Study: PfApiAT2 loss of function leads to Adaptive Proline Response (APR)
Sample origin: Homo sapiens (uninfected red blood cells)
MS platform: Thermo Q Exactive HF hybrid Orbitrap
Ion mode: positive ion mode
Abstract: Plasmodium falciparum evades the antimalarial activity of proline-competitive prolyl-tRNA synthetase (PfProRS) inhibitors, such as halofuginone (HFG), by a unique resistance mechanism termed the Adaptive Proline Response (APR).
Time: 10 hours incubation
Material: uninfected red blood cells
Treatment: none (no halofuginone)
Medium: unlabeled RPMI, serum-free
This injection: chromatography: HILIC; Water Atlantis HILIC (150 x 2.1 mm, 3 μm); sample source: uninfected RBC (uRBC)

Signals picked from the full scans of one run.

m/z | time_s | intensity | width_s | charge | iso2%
128.143 | 32 | 9.8e5 | 7 | - | -
103.131 | 32 | 6.0e5 | 1 | - | -
103.131 | 33 | 6.2e5 | 1 | - | -
103.131 | 34 | 5.5e5 | 3 | - | -
139.123 | 36 | 5.3e5 | 3 | - | -
118.065 | 38 | 4.4e5 | 1 | - | -
296.045 | 39 | 1.2e6 | 34 | 1 | -
128.143 | 39 | 8.1e5 | 1 | - | -
118.065 | 39 | 4.8e5 | 16 | - | -
128.143 | 41 | 6.8e5 | 2 | - | -
100.112 | 41 | 4.0e5 | 25 | - | -
346.222 | 41 | 2.3e5 | 62 | - | -
139.123 | 45 | 3.2e5 | 14 | - | -
100.076 | 47 | 2.3e5 | 22 | - | -
100.076 | 54 | 2.5e5 | 5 | - | -
118.065 | 54 | 4.4e5 | 2 | - | -
272.969 | 55 | 2.5e5 | 38 | - | -
334.222 | 55 | 2.2e5 | 63 | - | -
265.003 | 56 | 2.5e5 | 32 | - | -
118.065 | 57 | 4.3e5 | 6 | - | -
250.987 | 57 | 7.4e5 | 35 | - | -
118.065 | 64 | 4.5e5 | 4 | - | -
125.090 | 70 | 3.5e5 | 14 | - | -
215.978 | 70 | 2.9e5 | 8 | 1 | -
355.063 | 70 | 7.9e5 | 6 | 1 | 6
369.351 | 71 | 2.9e5 | 5 | 1 | -
320.315 | 71 | 3.2e5 | 6 | - | -
445.330 | 71 | 2.4e5 | 6 | - | -
377.196 | 72 | 2.4e5 | 5 | 1 | -
275.257 | 73 | 4.5e5 | 6 | 1 | -
118.065 | 73 | 4.7e5 | 16 | - | -
392.372 | 75 | 3.2e5 | 5 | - | -
364.341 | 75 | 1.5e6 | 5 | 1 | -
336.310 | 75 | 6.5e5 | 7 | 1 | -
319.283 | 75 | 5.7e5 | 6 | 1 | -
444.298 | 75 | 3.9e5 | 6 | - | -
489.356 | 76 | 5.2e5 | 5 | 1 | -
416.267 | 76 | 4.1e5 | 6 | - | -
421.222 | 77 | 2.7e5 | 6 | 1 | -
296.045 | 79 | 7.0e5 | 27 | - | -
436.399 | 80 | 3.4e5 | 5 | 1 | -
408.367 | 81 | 1.5e6 | 5 | 1 | 3
488.324 | 81 | 5.1e5 | 5 | - | -
380.336 | 81 | 4.7e5 | 7 | 1 | -
533.382 | 81 | 3.1e5 | 5 | 1 | -
363.310 | 81 | 2.5e5 | 5 | 1 | -
187.225 | 81 | 8.4e5 | 84 | - | -
460.293 | 81 | 4.3e5 | 6 | 1 | -
465.248 | 81 | 2.8e5 | 7 | 1 | -
146.081 | 82 | 2.2e5 | 53 | - | -
265.003 | 82 | 4.1e5 | 28 | - | -
125.090 | 83 | 3.4e5 | 17 | - | -
100.076 | 86 | 3.6e5 | 45 | - | -
185.114 | 88 | 3.0e5 | 2 | - | -
118.065 | 88 | 4.4e5 | 8 | - | -
452.394 | 88 | 7.6e5 | 4 | 1 | 4
429.318 | 88 | 5.4e5 | 6 | 1 | 5
504.319 | 88 | 3.5e5 | 6 | 1 | -
424.362 | 89 | 5.3e5 | 7 | 1 | -
102.128 | 90 | 6.5e5 | 1 | - | -
102.128 | 91 | 6.4e5 | 2 | - | -
171.149 | 91 | 3.8e5 | 79 | - | -
118.065 | 92 | 4.8e5 | 4 | - | -
158.154 | 92 | 2.9e5 | 54 | - | -
102.128 | 93 | 5.5e5 | 7 | - | -
185.114 | 94 | 3.5e5 | 1 | - | -
197.081 | 95 | 2.3e5 | 4 | 1 | -
295.226 | 97 | 3.2e5 | 5 | 1 | 10
758.219 | 97 | 3.2e5 | 4 | 1 | 52
367.335 | 97 | 2.8e5 | 6 | 1 | -
684.201 | 97 | 7.0e5 | 3 | 1 | 44
214.085 | 98 | 2.8e5 | 5 | - | -
370.354 | 98 | 5.3e5 | 6 | 1 | -
610.182 | 98 | 1.4e6 | 3 | 1 | 37
708.510 | 98 | 8.5e5 | 3 | 1 | 14
774.279 | 98 | 4.0e5 | 4 | - | -
536.165 | 98 | 1.2e6 | 3 | 1 | 31
680.478 | 98 | 4.1e5 | 3 | 1 | 12
219.174 | 98 | 4.1e5 | 4 | 1 | -
516.426 | 98 | 3.1e5 | 3 | 1 | -
666.367 | 98 | 2.7e5 | 3 | 1 | -
71.085 | 99 | 2.7e5 | 1 | - | -
488.394 | 99 | 2.5e5 | 4 | 1 | -
621.309 | 99 | 9.5e5 | 4 | 1 | 9
638.334 | 99 | 3.8e5 | 4 | 1 | -
496.420 | 99 | 2.6e5 | 2 | 1 | -
72.701 | 99 | 4.4e5 | 5 | - | -
70.810 | 100 | 9.1e5 | 2 | - | -
113.133 | 100 | 8.5e5 | 2 | - | -
468.389 | 100 | 8.3e5 | 2 | 1 | -
70.809 | 100 | 3.5e5 | 3 | - | -
72.701 | 100 | 3.2e5 | 1 | - | -
710.392 | 100 | 2.5e5 | 3 | 1 | -
419.315 | 101 | 1.6e6 | 6 | 1 | 5
72.702 | 101 | 8.9e5 | 4 | - | -
634.648 | 101 | 4.7e5 | 5 | 1 | 13
473.344 | 101 | 4.2e5 | 3 | 1 | -
70.922 | 101 | 3.2e5 | 4 | - | -
371.100 | 101 | 2.8e5 | 7 | - | -
72.814 | 101 | 2.8e5 | 5 | - | -
575.282 | 101 | 2.7e5 | 2 | 1 | -
168.037 | 101 | 3.4e5 | 4 | - | -
70.810 | 101 | 9.0e5 | 1 | - | -
190.050 | 102 | 1.2e6 | 5 | - | -
113.133 | 102 | 1.3e6 | 4 | 1 | -
371.314 | 102 | 7.1e5 | 5 | 1 | -
121.029 | 102 | 5.0e5 | 5 | - | -
71.086 | 102 | 1.8e6 | 5 | - | -
479.372 | 103 | 8.2e5 | 5 | 1 | -
377.228 | 103 | 7.2e5 | 4 | 1 | 23
70.810 | 103 | 6.8e5 | 3 | - | -
261.148 | 103 | 6.7e5 | 5 | 1 | -
421.284 | 103 | 5.2e5 | 4 | 1 | -
423.346 | 103 | 3.9e5 | 6 | 1 | -
393.205 | 103 | 3.7e5 | 5 | 1 | -
463.331 | 103 | 3.4e5 | 5 | 1 | -
394.292 | 103 | 3.3e5 | 4 | - | -
526.462 | 103 | 2.8e5 | 6 | 1 | -
464.372 | 103 | 2.4e5 | 3 | - | -
429.239 | 103 | 1.7e6 | 4 | 1 | -
403.232 | 103 | 1.2e6 | 4 | 1 | -
329.159 | 103 | 4.5e5 | 3 | 1 | -
458.398 | 103 | 4.4e5 | 5 | - | -
395.330 | 103 | 3.3e5 | 5 | 1 | -
420.331 | 103 | 2.9e5 | 4 | - | -
441.296 | 103 | 2.7e5 | 5 | 1 | -
345.256 | 104 | 3.1e5 | 3 | 1 | -
431.351 | 104 | 1.5e6 | 4 | 1 | -
172.115 | 104 | 9.7e5 | 5 | - | -
230.140 | 104 | 5.8e5 | 70 | - | -
299.257 | 105 | 9.3e5 | 4 | - | -
361.221 | 105 | 6.5e5 | 3 | 1 | -
484.253 | 105 | 6.4e5 | 3 | 1 | -
205.086 | 105 | 6.3e5 | 3 | 1 | -
321.240 | 105 | 3.1e5 | 3 | - | -
313.143 | 105 | 2.9e5 | 3 | - | -
251.046 | 105 | 2.6e5 | 3 | - | -
164.091 | 105 | 2.3e5 | 5 | - | -
365.135 | 105 | 2.2e5 | 2 | - | -
390.336 | 105 | 4.0e5 | 4 | 1 | -
116.053 | 105 | 3.5e5 | 4 | - | -
294.206 | 105 | 2.9e5 | 3 | - | -
492.323 | 105 | 2.3e5 | 3 | 1 | -
475.296 | 105 | 5.8e5 | 4 | 1 | -
165.087 | 105 | 3.7e5 | 5 | - | -
343.153 | 105 | 3.4e5 | 3 | 1 | -
365.221 | 105 | 2.2e5 | 3 | - | -
163.075 | 105 | 1.5e6 | 3 | 1 | -
281.247 | 105 | 4.1e5 | 4 | 1 | -
477.393 | 105 | 3.6e5 | 4 | 1 | -
307.226 | 106 | 1.9e6 | 3 | 1 | -
297.242 | 106 | 4.4e5 | 3 | 1 | -
277.216 | 106 | 3.3e5 | 5 | - | -
355.299 | 106 | 2.4e5 | 3 | - | -
540.446 | 106 | 2.4e5 | 2 | - | -
325.236 | 106 | 2.5e6 | 3 | 1 | -
157.122 | 106 | 1.8e6 | 3 | 1 | -
225.148 | 106 | 6.7e5 | 3 | 1 | -
330.263 | 106 | 4.2e5 | 3 | 1 | -
289.215 | 106 | 3.2e5 | 3 | - | -
122.081 | 106 | 3.1e5 | 9 | - | -
149.059 | 106 | 2.7e5 | 3 | - | -
295.226 | 106 | 8.2e5 | 4 | 1 | -
553.389 | 106 | 5.5e5 | 2 | 1 | -
347.218 | 106 | 3.9e5 | 3 | - | -
271.226 | 106 | 2.2e5 | 5 | - | -
441.320 | 106 | 2.2e5 | 3 | - | -
313.237 | 106 | 7.1e5 | 4 | 1 | -
279.231 | 106 | 6.4e5 | 6 | 1 | -
619.308 | 106 | 3.5e5 | 3 | 1 | -
525.179 | 106 | 2.8e5 | 5 | 1 | -
464.381 | 106 | 2.3e5 | 5 | - | -
531.407 | 107 | 1.7e6 | 4 | 1 | -
594.160 | 107 | 9.4e5 | 3 | 1 | -
469.364 | 107 | 7.5e5 | 3 | 1 | -
307.096 | 107 | 6.0e5 | 2 | 1 | -
445.366 | 107 | 4.6e5 | 6 | - | -
269.247 | 107 | 2.6e5 | 3 | - | -
542.206 | 107 | 2.3e5 | 4 | - | -
481.313 | 107 | 2.3e5 | 4 | - | -
415.356 | 107 | 4.3e5 | 3 | - | -
81.070 | 107 | 3.1e5 | 2 | - | -
463.377 | 107 | 7.7e5 | 7 | - | -
512.415 | 107 | 4.9e5 | 3 | 1 | -
95.085 | 107 | 3.6e5 | 2 | - | -
81.070 | 107 | 7.1e5 | 1 | - | -
659.286 | 107 | 6.7e5 | 4 | 1 | -
517.370 | 107 | 6.4e5 | 3 | 1 | -
599.115 | 108 | 4.5e5 | 3 | 1 | -
313.273 | 108 | 2.8e5 | 5 | - | -
441.333 | 108 | 2.8e5 | 5 | - | -
272.969 | 108 | 1.6e6 | 4 | - | -
107.086 | 108 | 5.1e5 | 3 | - | -
105.070 | 108 | 4.1e5 | 2 | - | -
365.319 | 108 | 4.0e5 | 4 | 1 | -
299.272 | 108 | 4.0e5 | 2 | - | -
151.148 | 108 | 3.1e5 | 3 | - | -
241.194 | 108 | 2.7e5 | 3 | - | -
83.085 | 108 | 2.2e5 | 2 | - | -
383.366 | 108 | 2.6e6 | 3 | 1 | -
